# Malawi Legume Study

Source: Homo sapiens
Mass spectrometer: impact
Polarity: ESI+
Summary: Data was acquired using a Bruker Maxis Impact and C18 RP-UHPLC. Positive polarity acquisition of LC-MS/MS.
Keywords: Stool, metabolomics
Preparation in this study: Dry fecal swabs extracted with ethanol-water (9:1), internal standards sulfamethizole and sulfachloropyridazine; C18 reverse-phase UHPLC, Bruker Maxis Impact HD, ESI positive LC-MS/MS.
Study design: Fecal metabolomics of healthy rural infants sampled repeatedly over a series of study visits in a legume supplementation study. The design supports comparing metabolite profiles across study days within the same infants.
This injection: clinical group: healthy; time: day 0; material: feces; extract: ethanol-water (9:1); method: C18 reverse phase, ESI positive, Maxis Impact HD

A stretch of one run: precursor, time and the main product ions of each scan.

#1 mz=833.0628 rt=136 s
293.014 (100), 294.016 (22), 563.038 (21), 565.029 (7), 311.025 (6), 295.008 (4), 564.047 (4), 271.034 (3), 363.007 (2), 398.045 (2)

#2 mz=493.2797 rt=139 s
493.283 (100), 147.042 (31), 204.105 (22), 322.145 (13), 275.173 (10), 375.237 (10), 348.118 (10), 169.131 (9), 129.140 (9), 376.239 (9)

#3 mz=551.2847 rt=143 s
551.288 (100), 129.136 (11), 307.056 (10), 171.150 (7), 542.785 (6), 283.070 (5), 462.125 (5), 265.025 (5), 267.063 (4), 306.381 (4)

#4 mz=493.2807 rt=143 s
493.277 (100), 265.088 (23), 251.072 (20), 266.096 (14), 145.033 (12), 229.195 (9), 422.213 (8), 378.994 (8), 415.701 (8), 208.040 (8)

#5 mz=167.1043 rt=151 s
167.104 (100), 84.960 (25), 102.969 (12), 162.007 (12), 124.093 (8), 143.998 (7), 143.970 (4), 150.056 (4), 150.973 (4), 150.998 (3)

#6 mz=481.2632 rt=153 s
481.266 (100), 199.075 (13), 479.748 (11), 418.977 (10), 135.097 (10), 180.083 (10), 293.902 (10), 309.044 (10), 405.919 (9), 342.144 (9)

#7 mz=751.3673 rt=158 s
366.140 (100), 204.086 (58), 168.066 (39), 138.055 (39), 545.293 (22), 186.076 (16), 126.052 (15), 181.098 (10), 367.148 (10), 589.317 (9)

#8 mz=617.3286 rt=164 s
245.937 (100), 540.004 (92), 617.330 (80), 393.971 (59), 455.989 (59), 246.919 (58), 475.993 (58), 285.955 (45), 413.973 (44), 247.933 (43)

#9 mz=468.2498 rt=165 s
468.246 (100), 177.054 (67), 204.102 (31), 322.216 (28), 147.045 (27), 292.202 (21), 274.193 (14), 234.113 (13), 191.083 (12), 253.018 (12)

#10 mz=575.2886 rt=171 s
575.290 (100), 421.207 (35), 204.105 (22), 129.108 (12), 218.120 (12), 422.197 (12), 148.048 (12), 492.872 (11), 211.168 (11), 394.036 (11)

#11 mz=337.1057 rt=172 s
337.105 (100), 223.108 (11), 233.166 (7), 120.079 (7), 261.159 (6), 335.195 (3), 262.165 (3), 121.078 (3), 234.168 (2), 132.076 (2)

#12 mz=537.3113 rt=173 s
537.304 (100), 147.043 (23), 171.148 (22), 204.101 (20), 391.268 (17), 275.172 (14), 392.267 (8), 324.136 (7), 83.021 (6), 289.072 (6)

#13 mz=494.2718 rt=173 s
494.266 (100), 128.107 (44), 147.044 (44), 348.227 (36), 204.102 (22), 322.215 (19), 301.117 (16), 177.054 (15), 234.114 (14), 203.115 (11)

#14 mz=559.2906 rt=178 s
559.287 (100), 421.212 (27), 204.101 (18), 422.216 (15), 147.041 (14), 527.230 (12), 275.173 (12), 459.297 (11), 291.121 (11), 208.026 (10)

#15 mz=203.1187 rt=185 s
178.121 (100), 157.103 (41), 98.981 (38), 176.971 (37), 177.019 (37), 99.045 (34), 163.002 (30), 85.062 (29), 97.064 (26), 170.937 (25)

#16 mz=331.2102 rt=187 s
331.212 (100), 149.060 (20), 329.195 (14), 301.121 (10), 211.091 (10), 283.115 (9), 329.142 (7), 301.891 (6), 311.112 (6), 170.091 (5)

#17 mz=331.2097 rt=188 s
331.210 (100), 149.063 (10), 329.196 (10), 329.157 (5), 248.738 (4), 119.076 (3), 241.095 (3), 182.091 (3), 205.020 (3), 251.087 (3)

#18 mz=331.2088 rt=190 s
331.211 (100), 329.192 (13), 149.059 (7), 329.683 (2), 149.081 (2), 171.104 (2), 215.027 (2), 244.919 (2), 288.923 (2), 305.097 (1)

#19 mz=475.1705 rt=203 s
299.141 (100), 475.177 (57), 300.138 (26), 271.141 (15), 147.113 (13), 409.490 (12), 225.106 (11), 212.118 (11), 271.094 (9), 254.120 (8)

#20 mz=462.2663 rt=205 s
462.273 (100), 400.052 (69), 331.214 (67), 418.091 (53), 333.080 (51), 121.991 (48), 157.102 (45), 199.035 (43), 318.180 (41), 438.449 (41)

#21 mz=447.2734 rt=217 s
447.273 (100), 209.081 (10), 154.194 (10), 399.184 (9), 293.152 (8), 385.103 (8), 255.191 (8), 305.108 (8), 227.169 (6), 379.272 (6)

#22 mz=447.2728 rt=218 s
447.273 (100), 307.147 (11), 427.185 (11), 379.807 (10), 388.911 (10), 342.161 (10), 427.006 (9), 367.122 (9), 241.955 (8), 419.173 (8)

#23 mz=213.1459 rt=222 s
213.146 (100), 84.964 (8), 169.090 (7), 105.031 (7), 125.986 (6), 201.925 (6), 178.986 (6), 190.964 (5), 195.104 (5)

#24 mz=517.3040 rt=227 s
462.270 (100), 480.281 (36), 463.269 (22), 337.255 (21), 498.291 (17), 481.278 (13), 208.063 (9), 464.267 (9), 209.134 (8), 185.133 (8)

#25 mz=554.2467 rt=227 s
554.245 (100), 500.209 (21), 518.229 (19), 536.245 (15), 538.237 (6), 537.251 (6), 413.238 (6), 408.214 (5), 525.203 (5), 551.797 (5)

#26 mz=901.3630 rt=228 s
901.363 (100), 595.202 (10), 763.308 (7), 199.036 (5), 243.086 (5), 829.306 (5), 885.341 (5), 714.254 (4), 378.916 (4), 399.336 (4)

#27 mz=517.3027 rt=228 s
462.269 (100), 337.254 (29), 480.275 (20), 463.270 (16), 319.242 (15), 126.023 (9), 213.161 (9), 498.288 (9), 209.133 (8), 243.175 (8)

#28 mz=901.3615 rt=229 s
901.366 (100), 635.398 (4), 554.257 (4), 637.224 (4), 816.778 (3), 897.398 (3), 730.866 (3), 524.029 (3), 782.891 (3), 899.349 (3)

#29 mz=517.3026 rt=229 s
462.268 (100), 337.255 (33), 480.281 (24), 213.167 (19), 481.276 (15), 463.276 (13), 338.264 (8), 126.022 (8), 464.268 (8), 145.098 (8)

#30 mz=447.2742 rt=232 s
122.028 (100), 98.955 (80), 177.056 (80), 310.919 (76), 237.756 (73), 272.141 (73), 373.831 (73), 291.134 (68), 415.126 (63), 253.194 (61)

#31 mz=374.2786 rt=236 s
355.266 (100), 356.269 (34), 159.115 (12), 213.164 (11), 241.198 (9), 145.102 (8), 199.149 (6), 215.178 (6), 337.248 (6), 214.169 (5)

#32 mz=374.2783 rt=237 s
355.267 (100), 356.269 (40), 313.214 (12), 159.120 (9), 213.164 (7), 241.198 (7), 189.129 (6), 319.245 (6), 183.119 (6), 357.267 (6)

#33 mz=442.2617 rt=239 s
442.264 (100), 159.117 (17), 177.056 (13), 85.028 (12), 295.152 (12), 393.140 (11), 440.326 (11), 145.026 (10), 298.087 (10), 392.945 (8)

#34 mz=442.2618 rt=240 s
442.263 (100), 115.052 (17), 177.056 (15), 145.029 (14), 355.261 (13), 401.070 (11), 210.093 (11), 212.900 (11), 85.028 (10), 86.032 (10)

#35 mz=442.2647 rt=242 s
442.261 (100), 177.056 (63), 85.028 (17), 145.027 (15), 351.086 (14), 156.079 (7), 114.914 (7), 351.055 (7), 401.052 (7), 366.178 (7)

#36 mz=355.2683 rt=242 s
355.266 (100), 245.151 (19), 353.234 (18), 247.175 (16), 157.107 (14), 147.119 (14), 145.103 (13), 211.146 (13), 137.133 (12), 95.084 (12)

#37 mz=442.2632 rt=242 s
442.268 (100), 177.054 (45), 178.056 (16), 145.028 (14), 383.084 (11), 187.161 (11), 370.075 (10), 251.159 (10), 130.052 (9), 345.185 (9)

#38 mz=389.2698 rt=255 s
353.248 (100), 389.273 (54), 371.258 (44), 335.239 (37), 354.253 (20), 372.262 (17), 307.242 (15), 245.153 (14), 193.125 (13), 133.103 (12)

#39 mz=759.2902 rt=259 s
583.254 (100), 759.296 (68), 297.123 (62), 584.260 (21), 299.136 (14), 585.259 (12), 239.116 (11), 455.127 (10), 298.137 (8), 434.185 (8)

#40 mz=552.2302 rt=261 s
529.217 (100), 511.201 (37), 413.235 (30), 530.217 (29), 431.242 (25), 493.200 (25), 395.221 (23), 547.224 (12), 513.192 (12), 512.213 (12)

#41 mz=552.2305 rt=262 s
529.216 (100), 413.238 (70), 493.193 (31), 395.227 (31), 511.201 (31), 431.247 (27), 530.220 (27), 512.199 (13), 494.194 (13), 531.222 (12)

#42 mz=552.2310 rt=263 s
529.216 (100), 413.239 (55), 511.202 (32), 395.227 (29), 493.192 (27), 431.246 (23), 531.218 (18), 414.250 (15), 530.213 (15), 432.244 (11)

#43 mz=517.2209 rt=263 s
142.938 (100), 517.224 (52), 177.055 (11), 161.132 (8), 307.679 (8), 378.112 (8), 276.039 (8), 160.951 (7), 504.689 (7), 249.034 (7)

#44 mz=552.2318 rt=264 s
529.214 (100), 413.236 (41), 395.229 (32), 511.202 (30), 493.192 (22), 530.218 (21), 431.249 (19), 449.260 (11), 396.233 (11), 512.211 (11)

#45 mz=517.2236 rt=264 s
142.940 (100), 517.219 (79), 144.936 (17), 160.947 (11), 503.348 (10), 138.047 (9), 352.240 (9), 140.068 (8), 142.067 (8), 143.934 (8)

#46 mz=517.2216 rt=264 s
142.939 (100), 517.223 (51), 162.116 (14), 358.279 (13), 357.277 (11), 144.937 (10), 378.218 (9), 425.442 (9), 160.952 (8), 177.056 (7)

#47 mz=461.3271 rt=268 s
461.323 (100), 99.049 (13), 165.092 (11), 459.288 (11), 381.189 (10), 306.856 (10), 422.992 (10), 247.017 (10), 293.149 (10), 140.119 (9)

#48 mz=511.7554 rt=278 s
500.248 (100), 500.747 (49), 279.038 (16), 481.090 (12), 501.249 (10), 511.750 (8), 501.749 (7), 87.044 (6), 190.170 (6), 189.170 (5)

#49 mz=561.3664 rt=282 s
561.364 (100), 367.340 (21), 159.029 (19), 366.120 (15), 388.170 (14), 289.130 (13), 147.120 (12), 265.114 (12), 89.061 (12), 115.971 (12)

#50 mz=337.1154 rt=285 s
279.173 (100), 290.977 (97), 195.139 (84), 299.235 (81), 329.172 (81), 98.102 (78), 187.017 (76), 330.907 (76), 162.116 (70), 254.934 (70)

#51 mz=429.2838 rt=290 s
429.283 (100), 413.304 (11), 411.290 (11), 387.238 (7), 228.048 (6), 289.013 (6), 399.678 (6), 241.204 (6), 238.168 (6), 283.056 (6)

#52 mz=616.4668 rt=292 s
383.328 (100), 616.473 (70), 287.947 (64), 365.327 (63), 560.356 (54), 413.983 (53), 253.194 (46), 401.343 (45), 578.375 (45), 175.134 (42)

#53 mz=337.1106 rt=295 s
337.106 (100), 246.940 (5), 327.035 (4), 310.950 (4), 318.196 (4), 276.143 (4), 279.038 (3), 293.920 (3), 329.686 (3), 333.156 (3)

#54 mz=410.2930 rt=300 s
410.290 (100), 189.158 (41), 385.098 (38), 112.925 (33), 300.942 (33), 299.141 (31), 216.184 (30), 392.277 (29), 323.988 (28), 236.959 (27)

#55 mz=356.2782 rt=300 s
179.965 (100), 291.084 (87), 85.027 (82), 319.114 (82), 121.100 (79), 145.100 (72), 340.883 (72), 119.088 (69), 178.178 (67), 273.115 (67)

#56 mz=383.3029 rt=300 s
383.300 (100), 241.139 (54), 123.112 (48), 298.022 (48), 250.075 (45), 111.984 (41), 289.161 (41), 95.087 (37), 154.111 (37), 361.871 (34)

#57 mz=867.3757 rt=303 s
453.168 (100), 454.180 (25), 455.172 (13), 437.193 (9), 245.067 (8), 415.935 (6), 239.129 (6), 335.022 (6), 221.121 (6), 238.107 (6)

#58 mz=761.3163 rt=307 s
475.171 (100), 299.140 (94), 759.295 (43), 476.172 (28), 584.260 (22), 583.260 (14), 299.075 (10), 436.489 (9), 463.165 (9), 585.303 (9)

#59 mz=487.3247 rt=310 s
487.323 (100), 447.218 (38), 429.212 (24), 411.205 (19), 485.269 (18), 162.107 (16), 449.259 (16), 465.225 (15), 423.213 (13), 439.268 (12)

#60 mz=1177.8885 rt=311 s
357.281 (100), 785.595 (31), 358.283 (25), 786.597 (17), 375.291 (10), 787.604 (4), 339.270 (4), 359.288 (3), 275.201 (2), 376.294 (2)

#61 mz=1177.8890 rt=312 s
357.280 (100), 785.596 (39), 358.284 (25), 786.599 (20), 375.290 (11), 787.599 (6), 359.285 (4), 376.296 (3), 339.269 (2), 393.302 (2)

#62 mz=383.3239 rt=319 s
189.166 (100), 145.099 (85), 257.229 (85), 119.084 (79), 161.135 (77), 149.135 (70), 247.211 (65), 176.155 (64), 177.164 (59), 309.070 (58)

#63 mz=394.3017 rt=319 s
85.027 (100), 392.274 (99), 93.068 (42), 237.143 (29), 357.677 (28), 156.073 (27), 189.158 (22), 389.983 (22), 341.248 (21), 369.016 (21)

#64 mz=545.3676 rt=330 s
545.367 (100), 414.153 (13), 485.217 (12), 503.320 (12), 418.167 (12), 512.204 (11), 357.211 (10), 192.897 (10), 368.195 (10), 369.059 (10)

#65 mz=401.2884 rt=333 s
401.284 (100), 399.338 (10), 399.301 (8), 264.270 (7), 276.268 (7), 399.235 (6), 276.205 (5), 366.304 (5), 221.127 (5), 133.062 (5)

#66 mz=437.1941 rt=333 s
437.200 (100), 299.262 (15), 150.097 (10), 430.192 (9), 133.101 (9), 373.283 (9), 173.023 (8), 273.212 (8), 376.935 (8), 313.139 (8)

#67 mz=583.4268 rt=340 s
583.432 (100), 329.204 (81), 311.191 (71), 347.211 (64), 312.198 (26), 298.130 (14), 208.061 (13), 551.259 (13), 330.203 (13), 269.129 (12)

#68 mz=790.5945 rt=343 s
790.588 (100), 207.940 (64), 142.958 (57), 788.713 (54), 184.075 (51), 539.885 (51), 183.887 (49), 437.043 (47), 283.191 (44), 117.094 (41)

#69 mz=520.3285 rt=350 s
184.075 (100), 104.107 (72), 165.094 (22), 255.078 (21), 435.194 (21), 477.156 (21), 135.065 (20), 223.950 (20), 425.483 (20), 439.289 (20)

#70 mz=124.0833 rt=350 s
84.045 (100), 83.060 (82), 84.959 (64), 120.982 (57)

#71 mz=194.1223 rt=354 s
194.119 (100), 135.044 (13), 172.977 (9), 177.015 (9), 182.103 (8), 95.939 (7), 192.064 (6), 152.933 (5)

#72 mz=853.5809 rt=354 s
853.588 (100), 366.142 (8), 500.338 (6), 517.898 (6), 577.811 (6), 330.880 (6), 169.195 (5), 552.185 (5), 800.320 (5), 817.335 (5)

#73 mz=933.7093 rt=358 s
635.460 (100), 355.218 (98), 337.208 (44), 636.462 (38), 356.220 (18), 343.225 (10), 319.196 (9), 338.211 (9), 637.463 (9), 373.228 (9)

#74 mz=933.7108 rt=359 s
635.459 (100), 355.217 (90), 636.462 (42), 337.208 (38), 356.221 (25), 338.210 (7), 343.222 (7), 637.463 (7), 243.092 (6), 261.105 (5)

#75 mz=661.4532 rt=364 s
661.457 (100), 518.219 (15), 179.080 (12), 229.149 (11), 363.081 (11), 511.227 (10), 619.415 (10), 658.415 (10), 399.221 (9), 98.987 (9)

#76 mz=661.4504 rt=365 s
661.451 (100), 524.505 (17), 179.018 (13), 469.504 (12), 605.148 (10), 180.958 (10), 299.277 (9), 333.022 (9), 459.168 (9), 203.024 (9)

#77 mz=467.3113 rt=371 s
467.309 (100), 117.093 (14), 427.757 (11), 327.274 (11), 165.064 (10), 230.864 (10), 123.116 (10), 411.261 (9), 131.076 (9), 148.056 (9)

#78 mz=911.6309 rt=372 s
911.635 (100), 184.075 (12), 104.109 (10), 263.010 (9), 527.027 (9), 703.035 (9), 670.278 (9), 821.446 (9), 908.740 (8), 775.611 (8)

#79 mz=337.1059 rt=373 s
337.107 (100), 217.022 (4), 139.017 (4), 109.102 (3), 249.151 (3), 249.969 (3), 322.154 (3), 138.992 (3), 151.073 (3), 243.011 (3)

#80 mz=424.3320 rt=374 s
85.028 (100), 239.235 (65), 362.133 (65), 369.803 (60), 304.091 (58), 348.962 (58), 91.055 (56), 144.102 (56), 93.071 (54), 422.319 (54)

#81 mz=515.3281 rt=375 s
459.248 (100), 515.321 (97), 104.107 (50), 142.025 (18), 313.269 (18), 460.269 (14), 448.234 (10), 459.198 (10), 199.018 (9), 191.069 (9)

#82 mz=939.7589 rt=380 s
639.491 (100), 357.234 (51), 339.222 (44), 640.494 (37), 375.244 (21), 345.240 (13), 641.495 (10), 321.212 (9), 340.226 (8), 358.237 (8)

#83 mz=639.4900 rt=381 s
639.491 (100), 357.235 (90), 339.221 (88), 375.241 (26), 321.208 (18), 358.242 (12), 376.247 (12), 337.105 (11), 340.230 (7), 357.181 (6)

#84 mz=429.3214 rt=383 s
429.321 (100), 426.358 (11), 427.358 (8), 346.256 (3), 133.078 (3), 403.230 (3), 339.216 (3), 137.104 (3), 357.237 (3), 172.030 (2)

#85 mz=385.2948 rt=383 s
385.296 (100), 293.280 (6), 327.284 (6), 109.102 (5), 367.355 (5), 172.118 (5), 247.114 (5), 335.665 (5), 155.101 (4), 357.231 (4)

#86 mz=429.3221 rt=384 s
429.323 (100), 427.367 (23), 85.027 (22), 126.045 (4), 427.286 (4), 373.077 (4), 138.093 (4), 150.027 (4), 381.261 (4), 184.067 (3)

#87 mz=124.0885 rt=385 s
124.088 (100), 83.059 (7), 117.959 (5)

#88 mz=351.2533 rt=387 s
351.253 (100), 334.343 (10), 196.914 (9), 305.305 (9), 253.293 (7), 109.103 (6), 151.095 (6), 137.102 (6), 85.101 (5), 152.995 (5)

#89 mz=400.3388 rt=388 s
400.344 (100), 85.029 (16), 341.269 (7), 398.326 (5), 235.126 (3), 144.099 (3), 86.029 (3), 256.302 (3), 398.225 (2), 304.088 (2)

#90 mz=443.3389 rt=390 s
443.339 (100), 109.098 (12), 182.081 (11), 281.902 (10), 315.110 (9), 340.218 (9), 387.179 (9), 270.253 (9), 374.243 (9), 177.023 (8)

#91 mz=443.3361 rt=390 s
443.336 (100), 222.867 (12), 226.980 (10), 226.162 (9), 167.011 (9), 135.120 (8), 158.093 (8), 257.063 (8), 123.084 (8), 98.972 (7)

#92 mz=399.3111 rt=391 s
399.309 (100), 85.029 (73), 341.272 (25), 274.231 (11), 86.026 (10), 123.121 (9), 242.988 (8), 350.740 (7), 369.363 (7), 243.196 (7)

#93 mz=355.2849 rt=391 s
355.281 (100), 247.255 (10), 83.005 (10), 97.045 (7), 339.215 (6), 308.113 (5), 95.017 (5), 103.055 (5), 273.009 (5), 288.941 (4)

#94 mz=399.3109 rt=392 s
399.313 (100), 85.029 (58), 341.276 (27), 144.099 (11), 239.235 (10), 189.086 (10), 104.051 (9), 316.830 (8), 330.043 (8), 317.838 (7)

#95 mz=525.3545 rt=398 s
525.355 (100), 184.070 (11), 341.307 (11), 522.338 (8), 342.319 (8), 509.415 (8), 273.218 (8), 339.296 (7), 421.265 (7), 303.285 (6)

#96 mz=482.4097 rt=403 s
283.177 (100), 133.086 (37), 341.305 (27), 89.060 (27), 184.076 (19), 465.386 (18), 216.058 (17), 480.344 (17), 313.287 (13), 289.995 (12)

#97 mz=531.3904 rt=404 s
531.388 (100), 529.378 (6), 337.221 (6), 337.202 (5), 165.013 (4), 429.206 (4), 168.043 (4), 117.979 (4), 444.212 (4), 474.184 (4)

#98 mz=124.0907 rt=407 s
124.088 (100), 83.058 (6), 107.064 (6), 84.078 (6)

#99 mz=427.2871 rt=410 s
427.288 (100), 85.031 (88), 283.194 (32), 347.188 (32), 121.105 (30), 134.986 (29), 109.105 (28), 321.196 (27), 111.123 (26), 189.167 (26)

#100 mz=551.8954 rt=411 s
117.090 (100), 186.127 (94), 439.048 (81), 117.072 (70), 283.288 (61), 175.137 (59), 414.801 (57), 331.217 (56), 144.079 (54), 495.256 (54)
